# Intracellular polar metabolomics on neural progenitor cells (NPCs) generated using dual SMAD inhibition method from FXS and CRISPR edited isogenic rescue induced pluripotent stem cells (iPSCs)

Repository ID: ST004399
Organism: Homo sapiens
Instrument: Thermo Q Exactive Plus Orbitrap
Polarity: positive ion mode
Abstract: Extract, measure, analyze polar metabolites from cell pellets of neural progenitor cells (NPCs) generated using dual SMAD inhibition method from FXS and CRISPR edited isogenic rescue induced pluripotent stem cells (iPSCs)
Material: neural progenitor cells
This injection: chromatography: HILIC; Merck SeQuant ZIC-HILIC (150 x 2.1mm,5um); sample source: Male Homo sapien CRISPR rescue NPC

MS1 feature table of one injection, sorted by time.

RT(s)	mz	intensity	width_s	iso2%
193	550.628	6.9e4	7	-
193	184.097	6.0e4	10	-
194	297.154	2.6e5	33	-
194	289.125	1.0e5	30	-
194	178.147	8.4e4	19	-
194	209.091	7.7e4	24	-
194	373.225	6.5e4	9	-
194	123.059	6.3e4	9	-
194	168.096	6.1e4	16	-
196	384.222	9.5e4	83	-
196	235.117	8.1e4	29	-
196	370.206	8.0e4	32	-
197	349.125	1.9e5	63	-
197	140.070	1.3e5	49	-
197	170.092	1.1e5	43	-
197	177.138	8.9e4	83	-
197	207.123	6.9e4	33	-
197	205.064	6.4e4	24	-
197	173.128	6.4e4	14	-
198	314.180	3.6e5	57	-
198	335.110	2.8e5	93	-
198	305.099	2.2e5	53	-
198	319.115	2.0e5	69	-
198	349.183	1.8e5	60	-
198	423.162	1.7e5	75	-
198	410.186	1.6e5	69	-
198	270.154	1.4e5	63	-
198	275.110	1.2e5	57	-
198	326.180	9.6e4	43	-
198	118.090	9.4e4	13	-
198	428.248	6.6e4	24	-
198	628.883	6.4e4	23	-
198	255.242	5.8e4	19	-
198	263.148	5.7e4	13	-
200	111.044	6.9e4	13	-
200	164.056	6.6e4	20	-
200	148.116	6.1e4	17	-
200	82.066	5.9e4	26	-
200	177.102	4.4e4	9	-
201	97.040	7.9e4	26	-
201	261.073	7.1e4	39	-
203	176.037	1.4e5	24	-
203	127.039	6.9e4	60	-
204	130.086	3.2e5	40	-
204	250.093	3.1e5	29	-
204	148.042	1.3e5	22	-
204	170.117	8.2e4	34	-
204	108.081	6.1e4	17	-
204	94.930	5.9e4	14	-
206	119.049	2.6e5	45	-
206	196.133	1.5e5	46	-
206	228.232	1.2e5	179	-
206	400.243	8.2e4	50	-
206	122.086	6.8e4	39	-
206	303.141	6.6e4	12	-
206	150.112	5.8e4	11	-
207	104.118	5.7e5	82	-
207	118.091	9.4e4	12	-
207	339.373	7.6e4	23	-
207	222.116	7.2e4	20	-
207	248.169	6.2e4	14	-
210	253.128	3.3e5	52	-
210	178.129	2.6e5	29	-
210	178.114	2.5e5	49	-
210	178.133	1.9e5	62	-
210	208.022	7.7e4	59	-
210	171.076	7.0e4	49	-
210	206.102	5.7e4	14	-
210	171.145	4.6e4	9	-
211	72.081	5.8e5	77	-
211	236.035	2.2e5	39	-
211	335.130	1.8e5	12	-
211	182.084	1.4e5	10	-
211	129.066	1.3e5	145	-
211	160.075	1.1e5	60	-
211	209.095	8.5e4	24	-
211	161.071	6.3e4	16	-
211	103.087	5.7e4	23	-
211	240.089	5.2e4	7	-
213	379.136	2.0e5	78	-
213	156.077	6.2e4	10	-
213	121.076	5.9e4	9	-
213	203.139	5.8e4	22	-
213	154.050	5.4e4	14	-
213	147.055	5.3e4	9	-
213	112.112	4.5e4	13	-
214	127.087	5.2e5	59	-
214	320.294	4.6e5	23	-
214	179.119	1.5e5	49	-
214	188.092	1.4e5	149	-
214	550.628	7.5e4	49	-
214	342.175	7.3e4	34	-
214	210.112	6.8e4	20	-
214	184.097	5.9e4	17	-
214	75.057	5.6e4	12	-
216	155.154	1.2e5	154	-
216	130.050	6.3e4	12	-
216	171.138	5.3e4	12	-
217	405.199	8.9e4	161	-
217	240.143	8.0e4	125	-
217	251.054	4.9e4	14	-
218	139.050	5.7e5	22	-
218	134.081	1.6e5	131	-
218	321.298	1.2e5	26	-
218	175.097	1.1e5	113	-
218	163.111	8.4e4	14	-
220	250.987	9.7e4	99	-
220	244.154	6.1e4	20	-
221	170.087	1.5e5	14	-
221	214.099	6.9e4	23	-
221	71.061	6.6e4	14	-
221	261.121	5.9e4	32	-
221	175.108	5.0e4	10	-
223	157.170	5.4e5	33	-
223	124.076	3.2e5	17	-
223	193.002	6.1e4	19	-
223	169.133	5.7e4	22	-
224	230.102	5.9e4	16	-
224	156.065	4.9e4	14	-
226	233.078	3.1e5	99	-
226	118.082	1.0e5	76	-
226	227.084	9.9e4	20	-
226	196.126	8.3e4	96	-
226	182.092	8.1e4	37	-
226	146.027	7.3e4	16	-
226	128.082	6.5e4	33	-
226	204.138	6.4e4	9	-
226	148.116	5.9e4	19	-
226	142.105	5.9e4	22	-
227	171.077	1.2e5	45	-
227	122.060	6.9e4	29	-
227	213.159	6.5e4	42	-
227	240.113	5.2e4	16	-
229	249.144	9.9e4	103	-
229	323.128	6.5e4	7	-
229	225.123	6.0e4	17	-
229	223.165	5.8e4	14	-
230	200.184	1.1e5	175	-
231	167.101	7.2e4	32	-
231	209.013	4.9e4	14	-
233	229.154	8.6e4	46	-
233	259.190	6.1e4	16	-
233	181.108	5.5e4	29	-
233	164.070	4.5e4	13	-
234	100.051	6.3e4	12	-
236	232.142	1.2e5	22	-
236	231.084	1.1e5	119	-
236	208.133	6.4e4	45	-
236	75.057	5.2e4	10	-
236	206.067	5.2e4	22	-
237	178.116	1.2e5	29	-
237	170.096	9.9e4	95	-
237	672.408	8.1e4	9	-
237	255.155	7.8e4	75	-
237	119.118	7.6e4	76	-
237	177.066	7.3e4	9	-
237	168.076	7.0e4	9	-
237	233.151	6.9e4	19	-
237	173.081	6.7e4	20	-
237	135.055	6.7e4	20	-
237	355.368	6.3e4	23	-
239	164.056	7.1e4	24	-
239	261.073	6.1e4	12	-
240	291.084	2.6e5	103	-
240	188.070	1.3e5	19	-
240	164.118	9.8e4	36	-
240	606.368	7.5e4	14	-
240	236.072	5.8e4	12	-
240	207.076	5.5e4	12	-
240	195.076	5.2e4	10	-
241	247.144	3.7e5	19	-
241	209.102	2.2e5	60	-
241	275.089	1.6e5	92	-
241	85.029	1.4e5	22	-
241	222.112	9.6e4	56	-
241	270.109	8.3e4	23	-
241	313.175	7.9e4	164	-
241	106.053	6.6e4	59	-
241	135.092	6.5e4	44	-
243	171.138	5.5e4	22	-
246	193.133	1.3e5	151	-
246	175.108	4.8e4	13	-
247	128.953	1.9e5	88	-
247	172.042	7.0e4	29	-
247	126.077	6.1e4	43	-
247	136.056	4.7e4	6	-
249	156.065	6.8e4	29	-
249	134.071	6.0e4	7	-
250	122.071	1.7e5	116	-
250	628.382	6.6e4	23	-
250	136.076	5.8e4	17	-
252	98.072	4.9e5	138	-
252	128.126	2.5e5	108	-
252	210.112	7.0e4	22	-
252	221.186	6.5e4	11	-
252	144.138	6.4e4	10	-
252	130.050	6.3e4	24	-
252	257.960	5.4e4	11	-
252	178.108	5.1e4	10	-
253	144.102	4.0e5	39	-
